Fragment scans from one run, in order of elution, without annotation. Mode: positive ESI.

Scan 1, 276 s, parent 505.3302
#m/z	intensidade
131.0663	0.16
193.1673	0.14
250.1900	0.16
262.7634	0.13
275.1661	0.17
293.9036	0.22
335.1949	0.16
367.2456	0.16
448.2681	0.13
474.9266	0.19
484.7490	0.15
489.2950	0.13
499.8824	0.17
505.3367	1.00

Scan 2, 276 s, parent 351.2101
#m/z	intensidade
123.0801	0.53
196.1078	0.66
196.1750	0.66
201.0918	0.44
216.9789	0.88
222.0715	0.58
228.1181	0.56
238.2319	0.72
284.1356	0.52
319.0941	0.47
333.1865	0.61
341.7308	0.55
349.1972	1.00
349.2628	0.41

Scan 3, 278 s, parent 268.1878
#m/z	intensidade
110.1090	1.00
137.1322	0.77
211.0742	0.77
212.0063	0.54
217.0728	0.65
224.1229	0.48
226.1476	0.62
229.2048	0.69
247.1677	0.86
250.0170	0.42
266.1166	0.85
266.1685	0.81
268.1853	0.96

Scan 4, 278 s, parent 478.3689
#m/z	intensidade
122.0292	0.18
177.0645	0.22
193.1508	0.19
239.1268	0.18
250.1779	1.00
251.1586	0.19
251.1828	0.19
267.1728	0.16
281.0176	0.17
337.1256	0.17
353.1720	0.17
386.9475	0.17
457.2437	0.16
476.2552	0.34

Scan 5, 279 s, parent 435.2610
#m/z	intensidade
110.0693	0.78
119.0791	0.67
134.1098	0.85
135.0727	0.67
171.1219	0.96
210.0864	0.85
289.1362	0.87
317.0036	0.67
318.1421	1.00
347.1831	0.62
389.2412	0.76
398.2693	0.67
402.1793	0.69
433.3510	0.76

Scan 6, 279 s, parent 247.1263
#m/z	intensidade
135.0518	0.81
152.8256	0.77
153.1259	1.00
155.1174	0.83
161.0630	0.85
173.1639	0.87
175.1311	0.94
176.1546	0.10
241.1099	0.75

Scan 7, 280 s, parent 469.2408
#m/z	intensidade
133.9877	0.18
226.1177	0.22
227.1275	0.17
232.1218	0.18
310.9977	0.18
390.2512	0.23
411.1457	0.16
418.2913	0.20
420.2026	0.19
447.1484	0.16
451.2443	0.22
453.2759	0.16
467.2713	0.20
469.2427	1.00

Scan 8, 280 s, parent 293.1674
#m/z	intensidade
123.0339	0.74
150.1287	0.09
158.9609	1.00
218.9066	0.51
233.1053	0.58
235.0419	1.00
238.2229	0.96
251.0409	0.55
267.1566	0.74
277.2171	0.68
278.0960	0.49
278.2055	0.96
285.1735	0.57
291.1569	0.68

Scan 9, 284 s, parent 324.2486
#m/z	intensidade
129.0600	0.09
148.0800	0.08
167.0794	0.10
195.0642	0.10
201.0469	0.12
256.2711	0.11
267.2608	0.09
270.2266	0.08
279.2157	0.08
305.1813	0.10
307.1349	0.13
307.1873	0.11
308.2102	0.11
324.2496	1.00

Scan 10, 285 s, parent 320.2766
#m/z	intensidade
171.9640	0.08
188.1113	0.27
236.0989	0.43
242.8283	0.23
264.9977	0.29
266.2531	0.35
283.0031	0.33
283.1705	0.27
302.2617	1.00
303.1992	0.29
318.2346	0.33
320.2805	0.65

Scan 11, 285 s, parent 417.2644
#m/z	intensidade
95.0860	0.87
101.0955	0.87
147.0790	0.60
181.0434	0.67
203.1208	0.51
243.0951	0.71
252.0132	0.60
274.7737	0.51
351.1702	0.49
373.1548	0.52
397.2494	1.00
398.2735	0.51
399.2194	0.49
415.2265	0.69

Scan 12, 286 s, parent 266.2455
#m/z	intensidade
91.0541	0.45
96.9368	0.35
120.0805	0.45
123.9032	0.51
149.1283	0.54
204.1662	0.37
227.2177	0.51
237.2228	0.56
248.1359	0.56
248.1641	0.38
251.1930	0.44
262.7865	0.24
264.1240	0.43
266.2473	1.00

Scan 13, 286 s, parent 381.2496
#m/z	intensidade
135.0105	0.22
174.0716	0.27
193.1235	0.19
279.1660	0.20
300.2367	0.21
317.1884	0.28
323.2501	0.33
341.1211	0.24
345.0731	0.19
350.8536	0.24
378.2010	0.22
379.1862	0.26
379.2467	0.20
381.2487	1.00

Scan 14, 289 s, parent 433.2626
#m/z	intensidade
137.0927	0.31
191.1095	0.31
213.1237	0.26
225.1462	0.28
243.1649	0.36
307.2641	0.26
328.2862	0.28
364.1518	0.35
365.2794	1.00
366.2856	0.25
399.2514	0.37
402.2316	0.30
403.7018	0.39
431.2500	0.59

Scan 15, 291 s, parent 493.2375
#m/z	intensidade
267.1208	0.26
273.0607	0.20
288.9228	0.30
301.1401	0.20
354.7372	0.25
359.1743	0.19
379.2268	0.20
391.2150	0.21
430.1213	0.30
473.2803	0.27
474.1423	0.30
477.2586	0.25
491.2649	0.20
493.2429	1.00

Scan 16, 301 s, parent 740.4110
#m/z	intensidade
171.1404	0.14
261.1277	0.11
265.1599	0.13
295.2503	0.12
305.8183	0.11
480.0773	0.12
602.8432	0.13
674.3751	0.14
687.4376	0.11
690.9958	0.12
737.3755	0.13
737.9384	0.12
738.3651	0.19
740.4147	1.00

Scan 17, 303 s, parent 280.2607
#m/z	intensidade
107.0708	0.18
136.9716	0.23
158.0439	0.14
173.1196	0.14
224.9821	0.16
243.9805	0.15
248.2267	0.16
250.2440	0.14
260.2374	0.17
260.2631	0.28
263.1318	0.16
278.1823	0.14
278.2313	0.15
280.2615	1.00

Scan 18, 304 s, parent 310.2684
#m/z	intensidade
94.0795	0.21
109.1006	0.12
110.0653	0.13
185.0042	0.14
223.9206	0.16
243.1139	0.14
247.2118	0.18
255.1256	0.18
276.0951	0.13
282.8593	0.13
286.2132	0.16
293.1711	0.14
301.1788	0.14
310.2694	1.00

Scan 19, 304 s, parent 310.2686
#m/z	intensidade
105.9022	0.33
123.0848	0.31
124.9667	0.29
147.0526	0.44
156.1058	0.41
161.1315	0.42
227.1427	0.28
227.9473	0.27
237.1186	0.27
242.1157	0.27
245.2288	0.21
275.2030	0.25
308.1301	0.25
310.2731	1.00

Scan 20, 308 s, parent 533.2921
#m/z	intensidade
158.1013	0.29
175.0996	0.31
278.1354	0.28
305.1742	0.31
450.2765	0.32
453.1572	0.34
475.2220	0.33
530.9389	0.34
531.2695	0.29
531.2988	0.29
531.5861	0.43
531.6412	0.31
531.7789	0.37
533.2855	1.00

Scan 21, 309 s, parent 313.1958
#m/z	intensidade
125.1335	0.09
181.1265	0.09
218.0331	0.07
230.0737	0.08
271.2682	0.07
272.1901	0.09
273.2156	0.07
280.2640	0.14
293.2154	0.07
298.2776	0.08
310.1597	0.09
311.2205	0.23
311.2859	0.09
313.1980	1.00

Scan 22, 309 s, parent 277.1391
#m/z	intensidade
107.1264	0.32
131.8767	0.04
159.9613	0.25
171.1351	0.30
222.1935	0.47
235.1581	0.37
236.2704	0.31
259.1245	0.40
264.2824	0.25
275.1386	0.34
277.1404	1.00

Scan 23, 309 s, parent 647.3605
#m/z	intensidade
188.1005	0.35
249.1369	0.33
268.1598	0.25
293.2188	0.33
429.2141	0.31
444.7279	0.26
480.2208	0.25
551.3242	0.24
615.3583	0.28
633.0001	0.30
644.8526	0.30
645.3493	0.24
645.8588	0.28
647.3608	1.00

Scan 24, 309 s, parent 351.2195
#m/z	intensidade
146.9271	0.34
172.1364	0.35
217.2139	0.34
223.1647	0.51
264.1950	0.37
274.7970	0.36
274.9785	0.35
282.1836	0.34
308.1250	0.37
308.1458	0.44
336.3440	0.36
349.2060	0.35
349.2468	0.56
351.2150	1.00

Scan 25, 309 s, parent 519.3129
#m/z	intensidade
117.0680	0.19
193.1400	0.24
223.9116	0.21
235.1306	0.19
243.0859	0.19
322.9102	0.15
349.1779	0.17
375.2032	0.18
385.1096	0.14
393.1901	0.16
421.2766	0.16
433.8074	0.16
503.2264	0.17
519.3162	1.00

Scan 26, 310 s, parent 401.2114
#m/z	intensidade
147.0793	0.07
172.1444	0.11
264.9561	0.07
281.7160	0.07
283.1710	0.07
343.2236	0.11
356.7426	0.08
360.1640	0.09
383.2814	0.08
398.2186	0.08
398.2798	0.09
398.7061	0.10
399.2082	0.08
401.2113	1.00

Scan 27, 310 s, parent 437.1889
#m/z	intensidade
199.9060	0.31
225.1525	0.29
288.9305	0.24
310.2652	0.26
331.2250	0.24
337.2433	0.24
383.7564	0.27
388.1944	0.29
394.2292	0.28
401.2149	0.39
406.1856	0.25
435.1894	0.25
435.2831	0.86
437.1893	1.00

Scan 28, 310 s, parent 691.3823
#m/z	intensidade
155.1376	0.15
271.1768	0.18
305.1818	0.18
324.2603	0.20
340.0782	0.18
367.1780	0.14
386.1228	0.21
430.7994	0.17
465.4724	0.14
526.2867	0.14
563.3438	0.15
624.3129	0.23
687.8762	0.15
691.3885	1.00

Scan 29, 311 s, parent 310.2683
#m/z	intensidade
78.0814	0.07
119.0816	0.07
133.0635	0.09
177.0887	0.07
234.1949	0.07
249.1749	0.09
256.2366	0.08
265.8121	0.07
276.1880	0.06
291.2081	0.08
303.1270	0.07
308.1222	0.19
308.2736	0.06
310.2702	1.00

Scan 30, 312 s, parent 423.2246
#m/z	intensidade
149.1016	0.14
156.0711	0.10
171.7894	0.11
244.1734	0.10
245.1167	0.09
261.2242	0.13
299.1412	0.09
308.1268	0.11
323.2181	0.10
350.1905	0.10
363.1389	0.09
363.2299	0.11
421.2379	0.26
423.2267	1.00

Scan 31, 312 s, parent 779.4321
#m/z	intensidade
102.1289	0.12
217.0938	0.11
253.1428	0.11
265.1537	0.13
399.1644	0.12
494.8106	0.13
526.8438	0.11
582.2296	0.10
635.3313	0.14
641.9957	0.10
671.1085	0.11
691.7128	0.12
737.2244	0.11
779.4381	1.00

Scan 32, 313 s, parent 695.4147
#m/z	intensidade
220.9493	0.11
331.9061	0.11
337.9232	0.10
371.1931	0.11
375.1339	0.10
375.8821	0.11
376.8590	0.10
430.9140	0.13
551.3127	0.11
552.3065	0.09
606.7635	0.12
692.7701	0.10
693.3961	0.17
695.4165	1.00

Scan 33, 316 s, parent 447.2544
#m/z	intensidade
109.0589	0.33
140.1789	0.46
142.1131	0.38
243.1322	0.48
261.1529	0.37
316.0795	0.36
350.2978	0.34
396.2462	0.34
421.8932	0.32
432.0552	0.36
445.2368	0.35
445.3026	0.32
445.7352	0.44
447.2542	1.00

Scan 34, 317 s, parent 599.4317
#m/z	intensidade
97.0996	0.36
137.0975	0.35
233.1714	0.36
283.1844	0.33
296.1539	0.32
305.2061	0.34
399.9401	0.35
415.2284	0.47
429.2269	0.34
519.6914	0.34
579.9842	0.37
596.0212	0.47
596.3371	0.49
597.3209	1.00

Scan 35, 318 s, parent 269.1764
#m/z	intensidade
141.1325	0.56
153.1312	0.62
161.1846	0.58
193.9986	0.73
199.9904	0.52
209.1532	0.66
210.1157	0.52
229.2112	0.33
240.2397	0.67
241.2371	0.48
247.2370	0.77
251.1896	0.27
267.1595	1.00
267.2026	0.49

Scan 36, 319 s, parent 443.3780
#m/z	intensidade
97.1035	0.81
147.0817	0.75
177.1099	0.81
191.1839	0.81
245.0669	0.82
253.1651	0.81
266.2861	0.88
271.1211	0.74
295.1513	0.79
301.2103	0.77
316.2395	0.74
338.3151	0.88
432.7971	1.00
441.2432	0.79

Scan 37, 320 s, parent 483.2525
#m/z	intensidade
154.0980	0.19
162.8921	0.16
164.1162	0.21
184.0822	0.16
229.1327	0.23
295.1953	0.17
370.2005	0.15
381.2997	0.16
413.2698	0.16
416.2141	0.17
423.3257	0.16
435.9116	0.15
464.3432	0.15
483.2534	1.00

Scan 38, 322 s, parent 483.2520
#m/z	intensidade
154.9293	0.40
173.9638	0.31
323.1461	0.53
343.1641	0.60
371.3156	0.41
373.1088	0.34
396.1079	0.36
404.2499	0.31
430.2661	0.39
443.3731	0.36
452.3487	0.43
468.3144	0.34
481.2506	0.48
483.2574	1.00

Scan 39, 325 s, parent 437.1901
#m/z	intensidade
172.1732	0.06
195.1425	0.07
199.0796	0.09
260.2377	0.06
288.2374	0.08
298.1680	0.08
349.0742	0.06
349.7848	0.08
382.3153	0.09
394.1186	0.06
407.1811	0.09
435.2850	0.06
435.3307	0.07
437.1936	1.00

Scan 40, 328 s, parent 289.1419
#m/z	intensidade
105.0662	0.63
120.9545	0.80
122.9547	0.88
124.0406	0.61
242.1964	0.67
249.1497	0.80
249.1968	0.92
269.2595	0.98
270.2794	1.00
271.1636	0.49
284.0022	0.43
287.1587	0.78
287.3189	0.86

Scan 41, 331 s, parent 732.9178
#m/z	intensidade
139.0762	0.27
200.1705	0.25
453.2428	0.24
596.3080	0.31
622.4095	0.27
636.0137	0.33
636.6815	0.30
685.3467	0.26
721.9222	0.32
722.9306	0.25
729.9300	0.24
730.0601	0.24
730.4473	0.39
732.9209	1.00

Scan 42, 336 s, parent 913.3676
#m/z	intensidade
142.9400	0.35
232.9290	0.41
311.1220	1.00
337.0979	0.63
598.4277	0.38
599.2638	0.83
600.2587	0.54
600.4158	0.34
773.3372	0.33
774.1068	0.37
800.8587	0.33
836.7300	0.45
909.8514	0.40
910.3558	0.35

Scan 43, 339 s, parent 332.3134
#m/z	intensidade
93.0649	0.13
109.1048	0.15
149.0627	0.26
150.8198	0.12
219.0894	0.15
239.2010	0.14
284.3049	0.15
289.1366	0.14
296.2911	0.19
297.2953	0.15
314.2986	0.15
315.3051	0.15
330.2977	0.13
332.3156	1.00

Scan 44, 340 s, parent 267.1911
#m/z	intensidade
81.0675	0.34
100.9815	0.57
111.0782	0.39
123.0804	0.44
145.1017	0.26
176.0149	0.30
191.2417	0.25
265.1392	0.26
265.1746	0.40
265.2202	0.36
267.1942	1.00

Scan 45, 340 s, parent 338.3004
#m/z	intensidade
95.0589	0.53
163.1183	0.70
218.8155	0.62
263.2061	0.61
270.9209	0.68
275.2360	0.55
299.1543	0.65
307.6970	0.56
318.2207	0.58
336.1510	0.57
336.2240	0.53
336.2815	0.64
336.3090	0.66
338.3033	1.00

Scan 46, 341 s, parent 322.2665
#m/z	intensidade
101.9881	0.28
127.0063	0.19
287.1569	0.19
304.2192	0.21
304.3026	0.06
305.2024	0.16
307.2294	0.11
319.9486	0.17
320.1409	0.17
322.2674	1.00

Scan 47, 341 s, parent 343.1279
#m/z	intensidade
217.1993	0.27
259.0797	0.30
259.1598	0.33
299.1755	0.39
300.0919	0.27
318.0326	0.27
320.6575	0.23
323.1070	0.32
323.2251	0.31
325.0741	0.28
327.1731	0.38
341.1715	0.21
341.2622	1.00
343.1255	0.79

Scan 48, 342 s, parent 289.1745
#m/z	intensidade
137.0928	0.09
142.0136	0.09
209.1906	0.03
233.0964	0.06
251.2084	0.08
267.1862	0.09
273.1828	0.06
274.1870	0.10
277.1942	0.07
284.2737	0.05
285.8800	0.08
287.0051	0.06
289.1765	1.00

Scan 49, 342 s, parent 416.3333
#m/z	intensidade
119.0880	0.70
129.0759	0.62
144.1013	0.78
154.9219	0.74
174.1005	0.58
177.1680	0.57
215.0195	0.72
217.1201	0.61
221.0795	0.68
324.7727	0.68
334.9225	0.62
394.2170	0.57
398.1786	0.70
414.2655	1.00

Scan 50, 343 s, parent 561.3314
#m/z	intensidade
227.1277	0.40
228.1276	0.34
264.1790	0.33
341.7831	0.41
421.2551	0.37
480.2559	0.36
496.2856	0.33
521.2122	0.34
525.2868	0.33
542.2816	0.47
544.9824	0.42
558.6340	0.36
558.7986	0.41
559.3306	1.00

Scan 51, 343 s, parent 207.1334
#m/z	intensidade
109.0965	0.16
116.0003	0.22
125.9878	0.27
135.1192	0.26
142.0896	0.29
159.0766	0.33
165.0713	0.33
179.0034	0.20
181.8720	0.25
205.1302	0.29
205.1970	0.24
207.1342	1.00

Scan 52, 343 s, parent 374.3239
#m/z	intensidade
114.1152	0.13
171.2029	0.13
178.0620	0.17
199.7624	0.16
211.1989	0.15
238.1526	0.16
255.2311	0.29
269.2561	0.12
275.1403	0.13
297.2234	0.12
327.2271	0.12
355.1952	0.12
372.3093	0.23
374.3239	1.00

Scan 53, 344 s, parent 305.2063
#m/z	intensidade
83.8672	0.19
121.0333	0.17
141.0216	0.20
141.0524	0.25
144.9412	0.25
168.1851	0.24
221.1950	0.23
248.7634	0.20
265.1773	0.15
269.2267	0.20
296.1572	0.31
303.1913	0.19
303.2273	0.20
305.2077	1.00

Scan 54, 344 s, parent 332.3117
#m/z	intensidade
91.0503	0.51
106.0444	0.46
107.0523	0.71
218.9687	0.54
238.2540	0.41
240.0175	0.55
268.3033	0.63
288.9641	0.55
289.1536	0.53
293.9555	0.41
296.2942	0.66
312.1575	0.61
314.3016	1.00
315.3020	0.54

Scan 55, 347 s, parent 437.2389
#m/z	intensidade
133.0818	0.07
149.0094	0.07
199.1750	0.11
293.1271	0.06
305.1575	0.06
324.2889	0.12
325.2969	0.12
349.6880	0.07
403.2507	0.06
433.2609	0.06
434.2433	0.06
434.7245	0.08
435.3015	0.09
437.2410	1.00

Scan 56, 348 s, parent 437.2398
#m/z	intensidade
125.0935	0.12
142.9521	0.11
180.0781	0.11
226.1390	0.13
236.9838	0.11
298.8830	0.12
324.2931	0.13
325.1382	0.15
367.1892	0.14
382.7119	0.12
417.1894	0.15
435.1351	0.12
435.2654	0.22
437.2436	1.00

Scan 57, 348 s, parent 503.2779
#m/z	intensidade
125.1314	0.25
177.1177	0.23
199.1721	0.24
224.1470	0.20
345.1655	0.24
394.1420	0.21
433.1363	0.27
435.2472	0.20
452.2220	0.25
461.9362	0.27
466.2410	0.19
482.9333	0.33
495.5677	0.26
503.2787	1.00

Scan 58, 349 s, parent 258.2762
#m/z	intensidade
123.1157	0.16
151.1083	0.16
188.0622	0.15
193.2088	0.22
197.0262	0.19
203.9643	0.17
219.2455	0.22
233.1298	0.19
238.1463	0.14
240.2734	0.18
241.1596	0.17
256.1024	0.19
256.2970	0.41
258.2786	1.00

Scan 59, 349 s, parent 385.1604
#m/z	intensidade
226.2167	0.80
227.1636	0.67
244.2012	0.93
249.0804	0.76
255.8254	0.91
267.1991	0.98
320.9674	0.72
351.2002	0.68
358.7260	0.81
382.2602	0.65
382.3342	0.70
382.9103	1.00
383.1986	0.65
383.2726	0.65

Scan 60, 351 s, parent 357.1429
#m/z	intensidade
91.0503	0.08
220.9404	0.08
234.0485	0.11
276.7106	0.13
314.1808	0.09
321.2743	0.10
322.3207	0.08
331.2103	0.09
332.1962	0.10
337.1845	0.10
341.3196	0.09
355.1534	1.00
355.2101	0.09
357.1438	0.88

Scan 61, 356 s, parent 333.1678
#m/z	intensidade
158.0639	0.08
168.1152	0.08
182.0517	0.08
190.1038	0.11
219.7732	0.08
237.1368	0.09
253.2128	1.00
254.2183	0.46
255.2296	0.09
274.1538	0.10
294.2009	0.11
314.2564	0.09
315.1832	0.09
331.1921	0.12

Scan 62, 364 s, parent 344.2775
#m/z	intensidade
106.0518	0.39
111.0259	0.34
124.1182	0.48
207.0745	0.40
240.2318	0.47
275.2362	0.33
289.2519	0.46
301.2102	0.40
309.1513	0.36
326.2631	0.36
327.1913	0.38
328.3227	0.32
341.3504	0.36
344.2738	1.00

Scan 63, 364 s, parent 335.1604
#m/z	intensidade
221.1477	1.00
253.2093	0.92
254.2142	0.85
295.2296	0.33
317.2028	0.97
331.8954	0.23
333.1657	0.85
333.2050	0.77
333.2492	0.69
333.2819	0.62

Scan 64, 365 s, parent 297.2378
#m/z	intensidade
105.0683	0.25
173.9195	0.43
234.1249	0.20
242.1934	0.34
244.2109	0.27
257.1547	0.25
257.2515	0.44
260.2057	0.27
275.1637	0.37
278.2161	0.30
280.2349	0.36
284.9960	0.21
295.2232	0.27
297.2421	1.00

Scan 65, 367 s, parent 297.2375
#m/z	intensidade
134.1079	0.15
183.7937	0.19
187.1466	0.12
211.1066	0.20
257.1487	0.21
258.2510	0.14
273.1042	0.14
277.2145	0.15
278.2129	0.16
280.2349	0.21
282.2877	0.20
295.2217	0.26
295.2746	0.18
297.2383	1.00

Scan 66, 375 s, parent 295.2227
#m/z	intensidade
123.1156	0.11
158.1865	0.16
163.1562	0.12
180.1391	0.12
191.1094	0.14
209.1529	0.13
255.2430	0.12
256.2202	0.12
257.2406	0.13
271.1041	0.13
277.2115	0.19
279.2322	0.13
293.2101	0.29
295.2224	1.00

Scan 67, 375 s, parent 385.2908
#m/z	intensidade
93.0706	0.40
127.1161	0.36
129.0577	0.40
132.0733	0.40
267.2282	0.34
278.2387	0.33
296.1637	0.31
317.1987	0.29
341.1391	0.29
350.3166	0.31
365.2615	0.30
373.8664	0.29
382.7777	0.37
385.2855	1.00

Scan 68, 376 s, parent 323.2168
#m/z	intensidade
146.0143	0.05
155.0211	0.03
175.1368	0.04
196.0999	0.06
228.1247	0.03
265.2314	0.04
267.2026	0.04
281.1650	0.05
285.2802	0.09
307.1389	0.04
313.3508	0.04
321.1832	0.06
321.2342	0.12
323.2177	1.00

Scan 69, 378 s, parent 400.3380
#m/z	intensidade
151.0936	0.06
152.8700	0.05
205.1569	0.05
231.1737	0.06
283.2599	0.07
291.1909	0.08
296.3041	0.06
297.6830	0.05
319.2912	0.08
339.1542	0.10
341.2795	0.07
388.8528	0.06
397.4279	0.05
400.3412	1.00

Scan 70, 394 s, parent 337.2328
#m/z	intensidade
119.0837	0.07
158.9686	0.06
283.1776	0.07
304.9870	0.06
311.7216	0.06
317.1637	0.06
317.7453	0.08
319.2157	0.07
335.0792	0.06
335.1266	0.05
335.1630	0.07
335.2252	0.06
335.2614	0.06
337.2348	1.00

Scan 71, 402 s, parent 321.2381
#m/z	intensidade
111.1159	0.07
156.0262	0.07
175.9989	0.09
211.2016	0.12
213.0743	0.07
256.1406	0.06
262.0609	0.07
279.2390	0.07
281.1206	0.06
287.2343	0.08
297.1064	0.06
319.2237	0.49
319.2643	0.06
321.2401	1.00

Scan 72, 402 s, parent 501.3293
#m/z	intensidade
166.0853	0.51
188.1086	0.50
199.1129	0.52
272.1835	0.54
373.1972	0.50
456.2185	0.54
468.2945	0.73
468.8042	0.81
469.3026	0.62
485.3459	0.53
486.3374	0.49
498.2971	1.00
499.3269	0.56
499.3668	0.62

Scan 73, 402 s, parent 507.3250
#m/z	intensidade
155.0730	0.14
169.1905	0.13
210.1270	0.14
243.1138	0.16
253.1520	0.12
299.1202	0.14
314.2142	0.13
316.2184	0.14
317.2307	0.18
417.2427	0.14
494.7391	0.16
505.3081	0.21
505.6177	0.15
507.3284	1.00

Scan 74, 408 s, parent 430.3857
#m/z	intensidade
125.0998	0.04
241.1438	0.05
267.2612	0.05
268.7887	0.04
295.7183	0.04
311.2956	0.25
312.2992	0.08
326.2982	0.04
370.2957	0.04
374.2894	0.04
412.4337	0.04
415.9983	0.04
428.3716	1.00
430.3872	0.82

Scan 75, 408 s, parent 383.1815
#m/z	intensidade
133.9692	0.04
142.9419	0.04
153.0594	0.03
271.1563	0.04
322.1233	0.03
355.2094	0.03
359.2231	0.04
360.2990	0.03
380.2155	0.04
380.2466	0.04
380.7451	0.07
381.2485	0.03
381.3457	0.03
383.1837	1.00

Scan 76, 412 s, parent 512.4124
#m/z	intensidade
177.1092	0.19
213.2286	0.22
221.1384	0.13
257.2491	0.16
327.1982	0.18
328.2088	0.13
397.1549	0.13
495.3876	1.00
496.3891	0.33
497.3865	0.18
509.3114	0.23
509.8028	0.20
510.2999	0.20
512.4196	0.57

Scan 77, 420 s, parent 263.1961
#m/z	intensidade
97.0681	0.09
151.0838	0.16
180.0806	0.14
219.1747	0.14
223.0874	0.25
261.1211	0.19
261.1821	0.10
263.1998	1.00

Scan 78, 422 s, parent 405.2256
#m/z	intensidade
139.0431	0.06
195.1226	0.07
199.0146	0.07
270.9764	0.06
297.1647	0.07
298.1812	0.08
320.1086	0.08
325.0630	0.06
325.1851	0.06
325.2697	1.00
325.7919	0.06
326.2713	0.20
327.2736	0.12
403.4019	0.06

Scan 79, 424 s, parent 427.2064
#m/z	intensidade
139.0408	0.07
142.9347	0.06
178.1522	0.06
199.1186	0.07
219.0245	0.07
221.1741	0.09
311.1978	0.22
325.9860	0.06
369.2376	0.08
424.3090	0.07
424.7560	0.10
425.2195	0.11
425.2670	0.07
427.2102	1.00

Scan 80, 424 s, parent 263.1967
#m/z	intensidade
97.9702	0.09
181.0514	0.57
182.9228	0.61
219.1335	0.71
223.0972	0.70
241.1070	0.73
261.1159	1.00
261.1692	0.48
261.1981	0.75

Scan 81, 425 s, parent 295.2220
#m/z	intensidade
105.0701	0.17
112.8620	0.27
129.0577	0.24
158.9609	0.19
226.9506	0.16
235.1458	0.18
251.2397	0.16
257.2439	0.18
277.2437	0.15
280.1643	0.19
285.1748	0.18
293.1812	0.17
293.2050	0.21
295.2243	1.00

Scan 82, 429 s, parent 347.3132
#m/z	intensidade
74.8738	0.29
111.0762	0.70
133.0802	1.00
151.0955	0.90
233.2333	0.41
234.2314	0.44
247.0618	0.45
249.1026	0.52
301.2033	0.39
304.2541	0.51
309.1443	0.38
309.2336	0.60
331.2594	0.69
345.2501	0.58

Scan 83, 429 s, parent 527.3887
#m/z	intensidade
100.9596	0.21
204.2545	0.23
355.2554	0.23
387.2594	0.32
432.2919	0.23
469.3147	0.22
505.1664	0.29
505.3065	0.27
505.9870	0.26
506.3212	0.30
524.8211	0.27
525.3521	0.61
525.8452	0.47
527.3848	1.00

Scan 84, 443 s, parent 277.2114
#m/z	intensidade
105.0722	0.19
122.0909	0.14
167.0331	0.18
186.8495	0.14
237.2135	0.10
275.1273	0.14
277.2118	1.00

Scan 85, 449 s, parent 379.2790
#m/z	intensidade
227.7819	0.09
262.8670	0.07
269.1873	0.10
301.1718	0.09
311.1944	0.08
322.2451	0.09
323.2427	0.08
329.2028	0.11
332.1996	0.09
339.1900	0.12
375.1838	0.08
377.2744	0.11
377.3163	0.11
379.2837	1.00

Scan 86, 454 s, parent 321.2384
#m/z	intensidade
135.1213	0.19
169.1101	0.25
207.1715	0.12
208.1783	0.17
245.2254	0.15
261.1498	0.14
263.2317	0.14
277.2149	0.25
280.2076	0.15
299.8951	0.17
303.2823	0.18
319.1434	0.15
319.2213	0.16
321.2402	1.00

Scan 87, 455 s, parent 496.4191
#m/z	intensidade
123.0537	0.53
159.0787	0.41
252.2120	0.36
283.1836	0.46
283.2607	0.34
285.2802	0.34
326.2191	0.39
405.3665	0.48
413.3193	0.43
425.1451	0.36
479.3928	1.00
480.4066	0.71
490.8239	0.44
496.4205	0.73

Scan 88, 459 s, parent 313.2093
#m/z	intensidade
130.8729	0.13
157.1194	0.12
219.2072	0.11
227.0706	0.15
229.1869	0.10
234.2402	0.10
251.2461	0.10
252.2345	0.09
253.2565	0.10
266.9584	0.09
267.2284	0.16
271.2616	0.11
310.7628	0.09
313.2108	1.00

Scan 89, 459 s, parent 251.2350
#m/z	intensidade
135.1260	1.00
168.1746	0.54
195.0921	0.95
207.2175	0.79
233.2340	0.84
234.2311	0.62
235.2038	0.54
249.1180	0.84
249.1903	0.34

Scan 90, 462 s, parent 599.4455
#m/z	intensidade
313.1950	0.19
325.2184	0.19
329.1085	0.19
445.2729	0.22
446.3067	0.19
499.9716	0.20
505.1651	0.21
574.0306	0.19
574.3311	0.26
589.5072	0.23
596.7100	0.26
596.7780	0.19
597.0455	0.26
599.4480	1.00

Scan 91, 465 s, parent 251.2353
#m/z	intensidade
97.0993	0.69
121.0199	0.76
135.1096	0.78
157.1118	0.78
227.8567	0.64
233.0717	0.64
233.2236	0.17
249.1073	0.90
249.1491	0.60
249.1884	1.00
249.2653	0.17

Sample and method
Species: Homo sapiens
MS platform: maXis
Preparation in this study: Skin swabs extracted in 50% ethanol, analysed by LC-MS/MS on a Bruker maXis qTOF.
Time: day 2
Material: facial skin swab
Dataset: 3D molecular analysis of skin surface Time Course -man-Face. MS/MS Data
